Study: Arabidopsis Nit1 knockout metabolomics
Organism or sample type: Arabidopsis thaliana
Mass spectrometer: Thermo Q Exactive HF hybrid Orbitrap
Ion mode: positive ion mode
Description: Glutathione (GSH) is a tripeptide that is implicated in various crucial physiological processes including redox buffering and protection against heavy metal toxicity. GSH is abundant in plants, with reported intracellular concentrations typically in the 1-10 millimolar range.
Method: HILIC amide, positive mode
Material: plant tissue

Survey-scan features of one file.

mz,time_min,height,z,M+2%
225.048,2.93,5.3e5,-,-
219.113,2.93,1.9e6,-,-
200.092,2.93,6.1e5,-,-
85.029,2.95,7.4e5,-,-
432.187,2.96,4.7e6,-,-
147.044,2.96,4.4e6,1,-
119.049,2.96,2.6e6,1,-
91.054,2.96,2.2e6,-,-
795.232,2.96,1.3e6,1,-
192.042,2.96,1.2e6,-,-
427.082,2.96,1.1e6,1,-
366.213,2.96,8.7e5,1,-
190.108,2.96,8.7e5,-,-
97.029,2.96,8.2e5,-,-
599.253,2.96,7.9e5,-,-
242.103,2.96,7.6e5,-,-
226.008,2.96,6.8e5,-,-
229.259,2.96,6.6e5,-,-
221.007,2.96,6.0e5,-,-
790.277,2.96,7.8e5,1,-
453.155,2.96,7.6e5,-,-
811.206,2.96,7.3e5,1,-
77.039,2.98,6.4e5,-,-
104.107,2.99,6.9e5,-,-
386.121,3.00,3.9e6,-,-
343.088,3.00,2.9e6,1,-
598.250,3.00,2.8e6,-,-
400.107,3.00,2.8e6,1,-
568.240,3.00,2.0e6,1,-
209.070,3.00,1.8e6,-,-
289.056,3.00,1.6e6,-,-
175.076,3.00,1.5e6,-,-
380.104,3.00,1.5e6,1,9
180.087,3.00,1.3e6,-,-
433.190,3.00,1.1e6,-,-
235.097,3.00,1.0e6,-,-
417.133,3.00,9.9e5,1,-
341.139,3.00,9.2e5,-,-
225.013,3.00,9.1e5,-,-
101.037,3.00,8.6e5,-,-
